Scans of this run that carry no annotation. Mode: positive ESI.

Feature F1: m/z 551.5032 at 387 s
Tall, 33-100%: m/z 551.5015
Medium, 8-33%: m/z 549.1464,526.9874,480.4714,371.0999,359.1834,330.9596,311.7780,256.9571,249.1484,199.1686,137.1290,121.0954,115.9605,96.0853
Short, 0-8%: m/z 463.2416,111.1246

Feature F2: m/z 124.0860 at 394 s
Tall, 33-100%: m/z 124.0830
Medium, 8-33%: m/z 113.9668

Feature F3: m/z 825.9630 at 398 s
Tall, 33-100%: m/z 825.9679
Medium, 8-33%: m/z 767.4852,711.9583,539.9261,527.2575,337.8899,262.9001,256.9728,229.9281,198.9714
Short, 0-8%: m/z 824.0036,766.9691,545.9525,523.9598,503.2795,317.9318,224.9300,203.1042

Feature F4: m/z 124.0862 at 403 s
Tall, 33-100%: m/z 124.0868
Medium, 8-33%: m/z 83.0866

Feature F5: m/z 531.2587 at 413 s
Tall, 33-100%: m/z 531.2547
Medium, 8-33%: m/z 517.3148,431.2323,375.1724
Short, 0-8%: m/z 515.2447,487.3014,431.2581,377.1662,375.0869,320.1158,311.2936,263.0375,170.9616,102.0911

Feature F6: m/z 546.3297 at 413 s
Tall, 33-100%: m/z 487.2971,431.2332,375.1682,319.1082,263.0468
Medium, 8-33%: m/z 509.2570,488.2899,487.2109,432.2332,418.7894,413.0858,377.1846,376.1740,375.0522,374.7667,319.9131,264.0390
Short, 0-8%: m/z 450.2516

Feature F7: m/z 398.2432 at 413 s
Tall, 33-100%: m/z 398.2437
Medium, 8-33%: m/z 345.3188,201.0374,134.0108
Short, 0-8%: m/z 364.8914,299.1593

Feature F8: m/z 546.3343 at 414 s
Tall, 33-100%: m/z 488.3015,487.2953,431.2347,375.1653,263.0526
Medium, 8-33%: m/z 488.2290,487.2169,432.2437,432.2158,377.1808,376.2000,369.2171,320.8152,320.0971,319.0967,265.0409,264.0457,177.1084

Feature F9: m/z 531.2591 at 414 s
Tall, 33-100%: m/z 531.2666
Medium, 8-33%: m/z 488.2918,487.3088,375.1719,275.1152,209.0796,193.0193,76.9278
Short, 0-8%: m/z 515.2158,468.9057,455.1639

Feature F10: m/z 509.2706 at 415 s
Tall, 33-100%: m/z 487.0764,465.3255,453.2177,295.1949,226.9517,195.0909

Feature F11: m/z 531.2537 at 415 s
Tall, 33-100%: m/z 531.2576
Medium, 8-33%: m/z 529.4056,375.1788,250.9266

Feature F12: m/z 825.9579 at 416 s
Tall, 33-100%: m/z 825.9651
Medium, 8-33%: m/z 768.5063,768.4480,740.4507,695.9391,689.9874,665.9392,636.4625,467.8841,336.9232,336.8817,266.7916,263.8969,257.0085,245.1168,229.9307,198.9759,194.9918

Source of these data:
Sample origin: Staphylococcus aureus
Mass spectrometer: maXis
Study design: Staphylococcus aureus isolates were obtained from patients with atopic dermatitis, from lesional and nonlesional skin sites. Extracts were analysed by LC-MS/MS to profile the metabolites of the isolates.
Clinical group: atopic dermatitis
Extract: ethyl acetate/methanol 50/50, SPE Oasis HLB
Material: bacterial isolate extract
Study: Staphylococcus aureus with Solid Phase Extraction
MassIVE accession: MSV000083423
